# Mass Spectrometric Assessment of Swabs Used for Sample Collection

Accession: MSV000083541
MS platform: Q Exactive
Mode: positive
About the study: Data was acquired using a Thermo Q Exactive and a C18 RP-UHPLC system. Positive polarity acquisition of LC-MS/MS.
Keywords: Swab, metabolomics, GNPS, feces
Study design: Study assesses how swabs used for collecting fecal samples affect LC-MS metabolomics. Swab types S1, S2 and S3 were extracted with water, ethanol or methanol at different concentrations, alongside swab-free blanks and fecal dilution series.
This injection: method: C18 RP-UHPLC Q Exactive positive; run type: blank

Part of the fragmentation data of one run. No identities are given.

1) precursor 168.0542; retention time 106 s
m/z|rel_int
56.965|48
91.023|39
104.031|100
113.036|124
117.038|117
126.044|523
133.033|54
138.033|41
139.052|999
146.041|184
147.038|73
148.057|108
163.028|55
168.054|517

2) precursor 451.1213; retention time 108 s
m/z|rel_int
96.127|19
119.942|19
142.939|39
331.173|181
451.123|999

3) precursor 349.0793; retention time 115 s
m/z|rel_int
133.017|137
151.028|73
161.012|40
175.028|39
177.044|315
195.054|84
203.059|91
219.054|77
221.070|321
247.048|33
247.086|64
291.075|319
317.121|250
349.083|999

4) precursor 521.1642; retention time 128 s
m/z|rel_int
89.060|29
113.060|36
151.035|69
195.060|36
239.087|216
265.104|27
305.157|33
327.139|383
328.141|28
353.155|98
417.210|999
418.214|85
439.191|169
521.165|890

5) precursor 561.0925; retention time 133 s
m/z|rel_int
179.000|39
205.016|84
248.035|42
249.042|161
292.061|35
293.068|123
337.095|173
381.121|999
382.124|69

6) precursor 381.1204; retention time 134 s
m/z|rel_int
116.963|39
179.000|149
205.016|256
222.019|51
231.032|25
248.034|58
249.042|351
275.058|43
292.060|53
293.068|259
307.084|53
337.095|299
338.097|33
381.121|999

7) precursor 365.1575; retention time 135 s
m/z|rel_int
163.028|82
181.039|17
189.044|54
207.055|146
233.070|172
251.081|89
259.085|29
277.096|129
303.111|16
306.160|37
307.161|15
321.122|116
347.169|25
365.155|999

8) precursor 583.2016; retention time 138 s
m/z|rel_int
79.055|126
81.034|72
81.070|55
83.049|105
89.060|94
91.054|81
95.049|77
97.065|82
101.060|71
108.025|56
109.065|83
131.086|53
332.675|57
583.203|999

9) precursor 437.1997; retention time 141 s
m/z|rel_int
81.070|29
83.050|20
305.156|23
347.166|20
349.182|35
367.883|22
391.194|999
392.198|401
419.154|68
437.201|613

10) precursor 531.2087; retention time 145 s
m/z|rel_int
437.236|999
438.240|121
467.246|150
531.209|128

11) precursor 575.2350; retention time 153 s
m/z|rel_int
79.054|28
81.034|58
83.049|29
89.060|31
91.055|20
435.221|28
437.234|33
481.263|999
482.265|124
511.273|135
575.230|88

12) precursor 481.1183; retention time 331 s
m/z|rel_int
179.000|131
229.089|49
231.104|50
255.105|43
275.130|289
299.129|62
301.146|797
302.148|56
318.161|44
319.157|999
320.159|78
355.157|44
371.152|75
481.120|186

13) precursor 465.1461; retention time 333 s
m/z|rel_int
215.132|173
231.127|50
233.143|287
259.158|398
277.169|77
285.173|205
303.184|999
304.188|66
321.195|60
357.195|247
403.147|382
404.152|41
421.157|235
465.150|46

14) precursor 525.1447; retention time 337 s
m/z|rel_int
116.963|35
134.974|23
179.000|102
205.016|76
273.115|20
275.130|115
299.130|25
301.146|97
319.157|113
344.177|31
345.173|999
346.176|89
525.146|43

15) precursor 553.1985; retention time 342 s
m/z|rel_int
163.028|96
207.054|93
215.132|246
233.143|364
259.158|502
285.174|105
303.184|490
329.200|292
347.211|285
373.227|999
374.230|101
391.237|184
509.210|460
553.195|261

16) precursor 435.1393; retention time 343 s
m/z|rel_int
89.060|44
98.984|34
131.086|34
171.138|37
189.036|41
269.098|38
367.068|33
369.082|75
389.109|303
394.113|67
407.120|294
412.125|999
413.128|77
430.136|195

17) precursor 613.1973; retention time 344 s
m/z|rel_int
89.060|45
179.000|59
205.016|83
222.019|28
248.034|44
249.042|99
269.211|123
275.130|30
301.146|31
319.157|35
345.173|118
389.199|186
433.225|999
434.228|96

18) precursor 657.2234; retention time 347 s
m/z|rel_int
89.060|60
179.000|63
205.016|116
222.019|41
248.034|39
249.042|113
269.211|103
275.058|35
319.157|31
345.173|82
389.199|93
433.225|171
477.251|999
478.254|132

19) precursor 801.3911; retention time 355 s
m/z|rel_int
81.034|39
81.070|37
83.049|34
87.044|31
89.060|105
95.085|36
133.086|43
325.274|59
481.262|32
621.419|999
622.425|146
703.425|477
704.429|82
721.434|58

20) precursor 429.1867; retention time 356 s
m/z|rel_int
72.937|100
89.060|49
90.948|48
113.964|999
131.974|430
133.101|33
279.140|45
283.172|245
301.182|138
365.146|88
383.155|419
384.158|38
401.166|232
406.171|144

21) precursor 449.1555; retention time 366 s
m/z|rel_int
189.036|41
203.052|57
283.114|44
365.088|46
381.082|56
383.098|139
403.124|367
404.127|43
408.128|86
421.135|412
422.137|42
426.140|999
427.143|118
444.151|230

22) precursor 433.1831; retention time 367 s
m/z|rel_int
89.060|21
95.086|24
351.127|41
369.141|20
387.152|255
388.154|21
405.162|999
406.166|103
423.173|128
428.177|42

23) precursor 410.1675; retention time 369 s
m/z|rel_int
89.060|35
95.086|26
133.086|24
171.138|104
199.169|316
289.177|33
349.198|29
351.130|22
369.143|25
387.151|434
388.153|21
404.127|63
405.163|999
406.167|84

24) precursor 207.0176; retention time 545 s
m/z|rel_int
113.964|62
114.965|26
115.964|999
116.972|49
124.087|25
131.975|36
133.975|393
148.087|20
156.991|42
165.114|43
165.991|71
166.098|21
184.002|125

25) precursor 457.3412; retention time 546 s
m/z|rel_int
54.064|47
150.095|73
171.014|252
331.338|66
404.678|77
454.144|71
457.343|999

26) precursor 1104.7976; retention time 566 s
m/z|rel_int
57.070|46
89.060|26
95.086|25
171.138|95
199.170|178
227.201|999
228.204|56
255.232|186
283.264|72

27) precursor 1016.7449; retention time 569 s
m/z|rel_int
57.070|44
89.060|27
95.086|24
171.138|328
172.142|21
199.169|166
227.201|999
228.204|56
255.232|165
283.264|267
284.266|21
